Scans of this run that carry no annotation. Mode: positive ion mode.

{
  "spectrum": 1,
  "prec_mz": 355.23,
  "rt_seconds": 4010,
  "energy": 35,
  "m_z": [152.848, 163.059, 189.000, 197.139, 201.223, 225.212, 226.973, 237.916, 243.303, 245.190, 273.783, 295.241, 301.337, 311.085, 313.263, 313.898, 314.760, 319.309, 324.160, 326.908, 327.938, 337.201, 338.113, 340.915],
  "ab": [1, 3, 2, 2, 2, 1, 1, 2, 2, 2, 2, 1, 3, 2, 1, 27, 1, 7, 1, 2, 4, 100, 3, 2]
}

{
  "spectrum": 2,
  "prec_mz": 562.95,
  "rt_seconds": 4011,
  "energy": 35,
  "m_z": [185.115, 248.978, 272.988, 329.123, 333.230, 344.928, 379.226, 382.180, 391.291, 399.799, 403.400, 449.060, 464.357, 485.128, 519.390, 526.343, 539.989, 544.323, 552.181],
  "ab": [16, 35, 17, 27, 14, 22, 9, 16, 62, 48, 19, 11, 11, 40, 24, 35, 32, 100, 28]
}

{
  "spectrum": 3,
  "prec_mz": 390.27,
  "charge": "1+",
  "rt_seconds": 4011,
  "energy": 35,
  "m_z": [242.942, 264.725, 283.330, 287.998, 292.316, 300.913, 313.367, 318.250, 323.262, 325.084, 327.145, 338.827, 341.291, 349.177, 354.435, 355.267, 358.376, 359.274, 372.444],
  "ab": [6, 9, 21, 7, 3, 4, 22, 9, 17, 7, 6, 15, 72, 6, 5, 100, 14, 6, 59]
}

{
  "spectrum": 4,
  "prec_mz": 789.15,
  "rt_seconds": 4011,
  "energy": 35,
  "m_z": [488.358, 742.772, 771.378],
  "ab": [36, 100, 96]
}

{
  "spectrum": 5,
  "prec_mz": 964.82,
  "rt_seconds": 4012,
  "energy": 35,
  "m_z": [373.156, 671.542, 834.086, 935.242, 948.589, 950.625],
  "ab": [27, 16, 58, 100, 82, 20]
}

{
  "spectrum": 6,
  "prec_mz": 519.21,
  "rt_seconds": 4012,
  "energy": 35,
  "m_z": [197.087, 399.184, 479.293, 500.654, 501.453, 502.518],
  "ab": [21, 81, 40, 100, 49, 18]
}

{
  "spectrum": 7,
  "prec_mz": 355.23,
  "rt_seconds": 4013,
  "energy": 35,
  "m_z": [123.016, 157.098, 177.169, 199.166, 216.938, 241.122, 261.192, 265.163, 280.969, 295.224, 313.813, 327.137, 337.185, 338.359, 343.398],
  "ab": [2, 2, 1, 1, 1, 1, 2, 1, 2, 3, 21, 4, 100, 2, 1]
}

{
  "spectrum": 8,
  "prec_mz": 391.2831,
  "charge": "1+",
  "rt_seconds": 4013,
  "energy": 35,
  "m_z": [123.160, 145.030, 151.102, 167.094, 199.000, 210.854, 229.233, 238.106, 278.891, 298.103, 315.117, 319.284, 325.075, 341.794, 351.196, 375.342],
  "ab": [30, 51, 100, 24, 18, 29, 29, 9, 12, 38, 22, 11, 17, 34, 11, 85]
}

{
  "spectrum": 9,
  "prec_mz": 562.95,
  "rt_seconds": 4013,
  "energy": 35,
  "m_z": [405.351, 421.033, 423.481, 472.762, 495.270, 525.903, 545.164],
  "ab": [56, 80, 43, 31, 100, 26, 38]
}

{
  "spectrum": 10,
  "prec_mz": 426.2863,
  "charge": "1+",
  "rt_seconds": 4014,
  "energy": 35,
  "m_z": [177.021, 291.324, 303.238, 318.943, 352.173, 366.226, 382.208, 395.294, 409.335],
  "ab": [28, 71, 85, 100, 96, 38, 46, 70, 34]
}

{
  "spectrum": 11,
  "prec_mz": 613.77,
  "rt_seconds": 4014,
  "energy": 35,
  "m_z": [361.300, 442.455, 565.370, 596.457],
  "ab": [19, 42, 100, 73]
}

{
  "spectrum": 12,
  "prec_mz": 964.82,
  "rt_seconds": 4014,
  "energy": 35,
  "m_z": [559.163, 821.398, 920.313],
  "ab": [26, 100, 89]
}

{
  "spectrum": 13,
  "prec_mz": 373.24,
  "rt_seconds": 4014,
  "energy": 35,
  "m_z": [181.063, 187.126, 196.817, 207.217, 229.025, 233.261, 238.953, 245.167, 254.994, 271.174, 281.106, 283.124, 285.110, 289.143, 295.220, 296.178, 299.147, 321.372, 323.961, 328.285, 331.666, 337.267, 341.698, 345.312, 355.213, 356.067, 364.278, 364.887],
  "ab": [3, 11, 4, 4, 4, 3, 3, 2, 4, 5, 8, 7, 5, 2, 6, 5, 5, 3, 3, 4, 11, 8, 4, 10, 100, 3, 6, 5]
}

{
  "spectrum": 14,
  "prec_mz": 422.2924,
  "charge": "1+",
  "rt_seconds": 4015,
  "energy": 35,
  "m_z": [171.064, 181.097, 191.163, 194.980, 199.145, 213.066, 228.838, 257.214, 261.199, 267.189, 269.270, 271.168, 277.263, 285.169, 297.198, 309.076, 319.178, 337.364, 354.380, 355.412, 357.190, 359.860, 375.392, 377.390, 385.363, 387.374, 404.315, 405.123],
  "ab": [11, 11, 12, 15, 21, 10, 17, 9, 8, 30, 13, 10, 12, 56, 38, 10, 32, 100, 8, 39, 12, 19, 14, 16, 8, 44, 86, 17]
}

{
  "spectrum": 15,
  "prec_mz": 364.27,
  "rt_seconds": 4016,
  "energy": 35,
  "m_z": [127.128, 173.188, 174.806, 209.072, 213.224, 241.287, 254.092, 266.962, 269.123, 273.707, 293.096, 297.042, 305.122, 306.293, 307.255, 315.071, 319.956, 323.157, 328.700, 346.097, 347.103],
  "ab": [12, 14, 19, 6, 16, 15, 7, 14, 9, 8, 22, 40, 84, 4, 27, 34, 6, 30, 16, 100, 85]
}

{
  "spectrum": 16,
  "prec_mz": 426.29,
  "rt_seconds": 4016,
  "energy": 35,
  "m_z": [295.248, 308.151, 328.383, 333.028, 350.226, 368.375, 377.041, 391.006, 402.206, 408.219, 409.202],
  "ab": [9, 34, 19, 15, 10, 14, 9, 100, 20, 83, 76]
}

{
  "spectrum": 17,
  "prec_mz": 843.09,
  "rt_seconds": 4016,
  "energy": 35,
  "m_z": [584.423, 625.911, 668.285, 737.013, 743.218, 757.479, 806.622, 810.939],
  "ab": [36, 50, 93, 46, 27, 36, 100, 40]
}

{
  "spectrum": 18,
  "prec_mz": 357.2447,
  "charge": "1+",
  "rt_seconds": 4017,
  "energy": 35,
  "m_z": [155.059, 165.152, 235.286, 251.232, 271.265, 299.024, 305.367, 323.233, 341.118, 341.796],
  "ab": [3, 2, 4, 11, 9, 2, 4, 13, 100, 2]
}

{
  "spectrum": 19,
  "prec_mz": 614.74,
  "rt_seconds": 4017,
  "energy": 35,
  "m_z": [342.035, 366.422, 397.007, 409.200, 413.505, 429.069, 431.701, 460.359, 487.095, 500.182, 504.145, 512.499, 516.396, 555.374, 570.863, 574.174, 577.436, 579.294, 596.213, 599.642],
  "ab": [35, 38, 70, 50, 26, 39, 70, 38, 17, 100, 22, 54, 19, 55, 36, 37, 30, 96, 67, 65]
}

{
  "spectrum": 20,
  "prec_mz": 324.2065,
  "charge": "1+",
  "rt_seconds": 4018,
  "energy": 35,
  "m_z": [125.931, 133.191, 212.288, 268.159],
  "ab": [2, 1, 3, 100]
}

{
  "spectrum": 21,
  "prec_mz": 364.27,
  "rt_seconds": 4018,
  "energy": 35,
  "m_z": [112.895, 119.865, 133.067, 134.887, 140.909, 184.963, 192.979, 194.826, 203.138, 217.195, 230.092, 240.895, 251.147, 253.255, 287.258, 289.876, 293.280, 305.174, 312.996, 315.310, 323.106, 328.179, 333.117, 346.162, 347.261],
  "ab": [5, 4, 8, 6, 18, 4, 8, 12, 37, 6, 27, 6, 9, 7, 6, 9, 8, 68, 6, 36, 43, 31, 12, 100, 82]
}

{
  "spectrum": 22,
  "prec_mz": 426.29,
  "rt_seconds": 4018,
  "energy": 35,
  "m_z": [189.141, 194.919, 227.147, 239.246, 243.083, 245.259, 265.237, 281.172, 293.158, 295.097, 297.847, 309.153, 319.366, 323.249, 345.259, 359.355, 368.180, 372.717, 381.279, 382.375, 383.216, 385.225, 398.268, 402.193, 407.348, 408.155, 410.904, 417.055],
  "ab": [13, 15, 6, 10, 23, 7, 16, 15, 12, 20, 11, 39, 17, 6, 10, 15, 32, 9, 20, 11, 16, 8, 10, 7, 42, 100, 40, 35]
}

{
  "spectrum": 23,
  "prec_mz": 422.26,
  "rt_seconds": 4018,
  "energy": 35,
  "m_z": [123.005, 151.160, 153.011, 154.910, 205.817, 207.016, 217.103, 225.280, 228.056, 241.244, 253.097, 279.293, 281.063, 285.287, 297.134, 299.317, 302.231, 337.318, 355.027, 364.299, 369.440, 373.213, 381.027, 384.697, 387.172, 400.277, 404.127, 405.037],
  "ab": [8, 29, 5, 15, 13, 38, 16, 10, 12, 17, 5, 27, 7, 20, 32, 8, 14, 100, 11, 10, 20, 58, 5, 11, 60, 29, 14, 31]
}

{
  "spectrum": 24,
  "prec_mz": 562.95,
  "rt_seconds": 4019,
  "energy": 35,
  "m_z": [180.785, 273.100, 274.819, 284.311, 308.990, 401.257, 405.264, 406.261, 415.090, 427.492, 429.812, 443.211, 452.803, 461.458, 472.433, 477.147, 488.376, 502.337, 506.131, 519.729, 526.511, 540.387, 544.690],
  "ab": [44, 25, 10, 53, 28, 46, 35, 27, 93, 30, 40, 15, 65, 10, 30, 19, 100, 29, 97, 16, 32, 38, 89]
}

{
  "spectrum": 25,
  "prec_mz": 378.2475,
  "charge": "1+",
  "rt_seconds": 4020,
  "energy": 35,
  "m_z": [135.065, 141.009, 146.993, 151.095, 154.995, 156.060, 161.145, 169.164, 192.957, 201.190, 216.755, 220.970, 243.030, 255.146, 263.895, 275.145, 282.238, 285.005, 287.790, 289.138, 291.349, 319.163, 321.312, 329.239, 342.840, 347.652, 359.991, 361.108],
  "ab": [5, 7, 14, 13, 16, 7, 4, 16, 38, 20, 5, 6, 13, 11, 23, 8, 22, 14, 10, 5, 44, 16, 12, 12, 76, 4, 31, 100]
}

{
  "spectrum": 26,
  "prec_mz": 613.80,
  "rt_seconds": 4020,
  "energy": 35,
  "m_z": [313.052, 339.162, 357.337, 392.919, 409.291, 488.382, 553.545, 585.532, 587.815],
  "ab": [36, 64, 93, 100, 56, 44, 32, 18, 56]
}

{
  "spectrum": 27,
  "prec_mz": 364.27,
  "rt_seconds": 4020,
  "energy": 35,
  "m_z": [121.050, 135.122, 149.009, 156.115, 160.900, 169.066, 202.801, 212.943, 219.008, 240.256, 248.957, 259.282, 274.133, 301.169, 305.139, 315.152, 320.677, 322.796, 327.928, 329.099, 333.242, 346.253, 347.097, 354.666],
  "ab": [15, 6, 15, 9, 10, 26, 34, 11, 8, 6, 8, 8, 20, 25, 52, 64, 17, 13, 5, 11, 11, 100, 84, 29]
}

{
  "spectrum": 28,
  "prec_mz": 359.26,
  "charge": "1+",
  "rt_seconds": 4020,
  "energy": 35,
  "m_z": [255.213, 270.876, 310.308, 313.258, 328.285, 341.298],
  "ab": [5, 2, 3, 2, 2, 100]
}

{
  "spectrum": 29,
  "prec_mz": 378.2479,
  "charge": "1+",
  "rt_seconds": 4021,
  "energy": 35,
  "m_z": [128.863, 139.185, 148.949, 151.105, 169.000, 171.047, 179.025, 181.185, 182.969, 198.029, 202.836, 248.841, 265.018, 283.857, 288.732, 291.197, 297.011, 304.108, 311.795, 328.983, 333.157, 336.779, 342.225, 343.231, 347.293, 358.265, 359.939, 361.072],
  "ab": [19, 34, 11, 22, 11, 12, 5, 4, 9, 7, 14, 5, 8, 34, 10, 12, 12, 12, 5, 9, 11, 8, 22, 35, 6, 10, 97, 100]
}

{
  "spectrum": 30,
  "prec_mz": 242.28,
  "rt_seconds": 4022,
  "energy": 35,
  "m_z": [130.099, 150.019, 165.855, 178.161, 187.053, 191.108, 195.930, 200.911, 214.262, 223.153, 224.243, 225.086],
  "ab": [100, 3, 3, 3, 6, 2, 10, 22, 15, 2, 41, 23]
}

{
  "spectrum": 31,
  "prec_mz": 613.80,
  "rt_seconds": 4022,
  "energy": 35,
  "m_z": [255.998, 367.621, 462.624, 524.185, 596.486],
  "ab": [38, 34, 28, 76, 100]
}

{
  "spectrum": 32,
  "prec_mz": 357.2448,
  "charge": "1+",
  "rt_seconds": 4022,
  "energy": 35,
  "m_z": [152.867, 166.075, 182.946, 201.061, 207.102, 222.137, 238.929, 240.846, 251.260, 255.221, 281.953, 311.201, 313.107, 315.255, 323.124, 324.120, 328.127, 339.734, 341.215, 342.010],
  "ab": [5, 2, 1, 3, 2, 3, 2, 4, 11, 3, 2, 3, 3, 4, 12, 1, 2, 1, 100, 4]
}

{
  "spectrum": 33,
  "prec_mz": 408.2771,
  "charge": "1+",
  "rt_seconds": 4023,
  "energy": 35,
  "m_z": [141.031, 149.148, 195.226, 197.827, 211.205, 213.155, 217.020, 219.226, 227.068, 241.183, 243.228, 255.167, 265.191, 288.262, 297.107, 310.206, 336.388, 340.794, 343.352, 344.374, 348.825, 351.304, 354.830, 359.203, 363.032, 373.112, 390.290, 391.381],
  "ab": [22, 9, 6, 5, 20, 37, 11, 7, 5, 7, 19, 6, 3, 16, 21, 5, 17, 8, 26, 9, 4, 10, 8, 100, 4, 26, 25, 49]
}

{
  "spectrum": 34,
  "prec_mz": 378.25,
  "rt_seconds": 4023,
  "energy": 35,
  "m_z": [113.016, 118.915, 121.032, 130.915, 137.086, 144.975, 151.160, 155.198, 179.024, 191.193, 203.193, 222.966, 255.297, 271.030, 279.013, 289.172, 290.084, 291.013, 293.220, 294.896, 299.123, 319.321, 332.301, 337.193, 342.885, 346.992, 360.193, 361.152],
  "ab": [13, 9, 9, 3, 5, 5, 13, 8, 10, 6, 4, 7, 4, 6, 3, 12, 6, 3, 4, 5, 5, 5, 5, 6, 47, 14, 41, 100]
}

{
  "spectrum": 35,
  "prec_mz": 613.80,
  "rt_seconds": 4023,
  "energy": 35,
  "m_z": [297.163, 327.382, 356.737, 374.283, 449.748, 471.048, 489.038, 534.463, 594.926, 595.583, 596.340, 609.024],
  "ab": [100, 53, 21, 81, 67, 69, 43, 42, 86, 58, 29, 19]
}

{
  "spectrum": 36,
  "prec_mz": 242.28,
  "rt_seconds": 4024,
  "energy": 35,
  "m_z": [70.990, 113.121, 127.974, 130.096, 132.150, 148.985, 150.156, 164.131, 183.120, 184.054, 196.006, 198.961, 200.821, 214.093, 214.975, 221.203, 223.993, 224.950, 233.118],
  "ab": [8, 6, 6, 100, 2, 2, 1, 2, 4, 1, 10, 2, 29, 11, 4, 2, 24, 7, 2]
}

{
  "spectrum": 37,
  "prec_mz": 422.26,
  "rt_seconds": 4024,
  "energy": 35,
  "m_z": [127.022, 172.863, 175.816, 199.144, 212.086, 225.177, 261.181, 285.235, 292.879, 297.201, 301.186, 307.080, 309.064, 331.677, 337.395, 338.882, 341.246, 351.117, 352.999, 355.704, 357.026, 372.235, 386.170, 387.697, 391.274, 394.408, 404.152, 413.158],
  "ab": [18, 25, 16, 35, 26, 14, 19, 43, 20, 24, 29, 55, 13, 31, 33, 45, 19, 43, 29, 13, 35, 23, 77, 43, 27, 47, 100, 41]
}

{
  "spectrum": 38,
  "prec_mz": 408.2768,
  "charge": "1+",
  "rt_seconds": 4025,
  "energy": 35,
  "m_z": [136.917, 138.941, 160.802, 227.203, 247.271, 250.778, 257.090, 283.230, 285.318, 319.254, 323.318, 337.292, 339.048, 341.346, 358.963, 366.379, 371.795, 372.893, 376.444, 377.428, 380.003, 390.658, 391.410, 398.915],
  "ab": [18, 5, 15, 9, 20, 7, 5, 5, 4, 7, 25, 12, 5, 48, 17, 5, 9, 30, 33, 12, 8, 100, 16, 17]
}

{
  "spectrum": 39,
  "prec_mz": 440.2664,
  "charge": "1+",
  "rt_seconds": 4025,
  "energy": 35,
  "m_z": [141.030, 151.167, 213.126, 243.070, 249.821, 295.295, 319.338, 322.277, 333.242, 342.193, 366.299, 378.233, 396.713, 399.302, 403.221, 404.742, 422.185, 423.360],
  "ab": [6, 5, 16, 7, 14, 14, 8, 15, 9, 15, 8, 9, 11, 10, 6, 19, 100, 19]
}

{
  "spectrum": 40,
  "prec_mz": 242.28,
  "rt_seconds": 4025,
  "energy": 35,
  "m_z": [71.018, 130.088, 135.045, 137.048, 168.093, 180.047, 188.194, 194.223, 200.765, 206.200, 214.005, 224.212, 224.822],
  "ab": [8, 97, 2, 5, 11, 5, 12, 4, 100, 5, 28, 41, 4]
}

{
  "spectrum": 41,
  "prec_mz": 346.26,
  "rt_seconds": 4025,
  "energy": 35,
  "m_z": [112.890, 118.110, 123.085, 151.157, 159.076, 165.056, 166.985, 174.807, 183.093, 227.165, 239.280, 241.228, 243.304, 269.052, 271.269, 275.334, 293.044, 301.205, 302.053, 305.194, 310.077, 311.103, 314.874, 328.234, 329.018, 336.852],
  "ab": [14, 5, 16, 22, 9, 24, 5, 16, 5, 32, 7, 20, 7, 13, 40, 52, 4, 9, 5, 24, 24, 61, 100, 93, 80, 17]
}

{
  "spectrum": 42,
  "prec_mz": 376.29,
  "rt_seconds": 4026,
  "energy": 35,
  "m_z": [122.971, 153.119, 158.180, 160.960, 169.083, 193.093, 196.829, 202.888, 205.021, 217.213, 257.117, 277.072, 286.194, 290.878, 295.212, 305.833, 308.903, 310.948, 312.194, 313.329, 315.928, 327.110, 328.137, 340.679, 341.415, 344.979, 358.048, 358.902],
  "ab": [14, 23, 10, 13, 12, 8, 14, 14, 18, 17, 19, 14, 11, 31, 25, 14, 53, 12, 7, 35, 15, 56, 10, 61, 73, 31, 100, 83]
}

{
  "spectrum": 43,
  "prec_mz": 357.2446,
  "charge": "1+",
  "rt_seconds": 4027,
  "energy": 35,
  "m_z": [189.163, 245.251, 263.203, 265.195, 269.139, 283.356, 321.235, 325.309, 326.159, 339.323, 340.371],
  "ab": [1, 2, 2, 1, 1, 1, 9, 2, 1, 100, 1]
}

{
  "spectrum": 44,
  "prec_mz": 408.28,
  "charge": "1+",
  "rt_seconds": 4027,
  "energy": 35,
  "m_z": [149.026, 172.054, 223.187, 253.121, 260.995, 265.190, 267.261, 268.032, 283.260, 302.741, 318.335, 320.264, 321.296, 334.069, 354.981, 356.996, 362.233, 363.174, 373.044, 376.721, 390.200, 390.824, 391.469],
  "ab": [10, 15, 11, 12, 22, 9, 16, 19, 10, 21, 88, 21, 14, 35, 53, 8, 14, 77, 33, 22, 100, 48, 43]
}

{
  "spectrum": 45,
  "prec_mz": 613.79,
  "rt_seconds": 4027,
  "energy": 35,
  "m_z": [181.034, 228.137, 277.164, 378.934, 395.304, 416.319, 451.336, 463.563, 467.249, 475.141, 479.027, 531.224, 541.478, 549.796, 551.838, 553.543, 563.238, 576.957, 583.350, 585.234, 595.826, 605.170],
  "ab": [14, 40, 13, 18, 29, 23, 25, 20, 36, 14, 100, 22, 13, 60, 17, 18, 17, 29, 23, 61, 20, 87]
}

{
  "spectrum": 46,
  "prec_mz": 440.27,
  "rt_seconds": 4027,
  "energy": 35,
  "m_z": [177.191, 219.038, 253.181, 259.261, 277.140, 279.266, 298.979, 326.372, 349.208, 350.907, 365.852, 381.112, 382.410, 386.303, 394.192, 398.148, 403.923, 405.306, 422.104, 422.763, 425.849],
  "ab": [16, 7, 10, 7, 21, 22, 17, 10, 19, 14, 100, 44, 12, 33, 22, 15, 10, 17, 68, 7, 9]
}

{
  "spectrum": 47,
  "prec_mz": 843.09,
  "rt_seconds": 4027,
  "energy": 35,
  "m_z": [608.851, 754.408, 824.707],
  "ab": [23, 34, 100]
}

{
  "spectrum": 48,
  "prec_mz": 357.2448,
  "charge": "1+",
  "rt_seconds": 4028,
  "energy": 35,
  "m_z": [161.144, 176.898, 179.175, 245.089, 263.294, 268.957, 283.228, 297.292, 315.284, 315.962, 321.277, 339.342],
  "ab": [1, 1, 2, 2, 4, 2, 1, 1, 1, 1, 13, 100]
}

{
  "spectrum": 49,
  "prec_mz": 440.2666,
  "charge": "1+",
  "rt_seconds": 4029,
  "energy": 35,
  "m_z": [168.876, 177.169, 179.072, 191.143, 210.967, 277.302, 295.263, 296.184, 310.204, 310.998, 325.947, 346.344, 350.426, 353.780, 360.335, 363.301, 387.292, 391.243, 394.375, 399.051, 401.988, 405.048, 412.106, 420.092, 421.764, 422.493, 423.287, 438.140],
  "ab": [6, 9, 16, 44, 12, 10, 21, 10, 26, 11, 7, 6, 19, 19, 7, 14, 18, 17, 24, 6, 14, 18, 8, 10, 100, 21, 11, 8]
}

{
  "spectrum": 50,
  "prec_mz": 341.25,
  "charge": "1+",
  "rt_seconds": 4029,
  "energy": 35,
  "m_z": [106.955, 143.004, 147.122, 150.977, 165.030, 169.015, 175.159, 176.985, 197.099, 198.971, 201.034, 203.164, 211.028, 213.147, 229.115, 230.956, 241.961, 247.262, 256.009, 265.118, 283.086, 297.114, 299.336, 305.193, 313.204, 320.340, 323.234],
  "ab": [1, 2, 2, 2, 2, 1, 3, 2, 1, 1, 3, 4, 3, 2, 2, 4, 1, 8, 4, 3, 2, 3, 4, 10, 2, 1, 100]
}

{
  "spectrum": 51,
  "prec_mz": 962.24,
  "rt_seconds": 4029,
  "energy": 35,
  "m_z": [932.048],
  "ab": [100]
}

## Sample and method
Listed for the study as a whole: food metagenome, blank sample
Instrument: LTQ-FT (Thermo Fisher Scientific)
Run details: food: Lactic acid bacteria beverages; organism: food metagenome
Dataset: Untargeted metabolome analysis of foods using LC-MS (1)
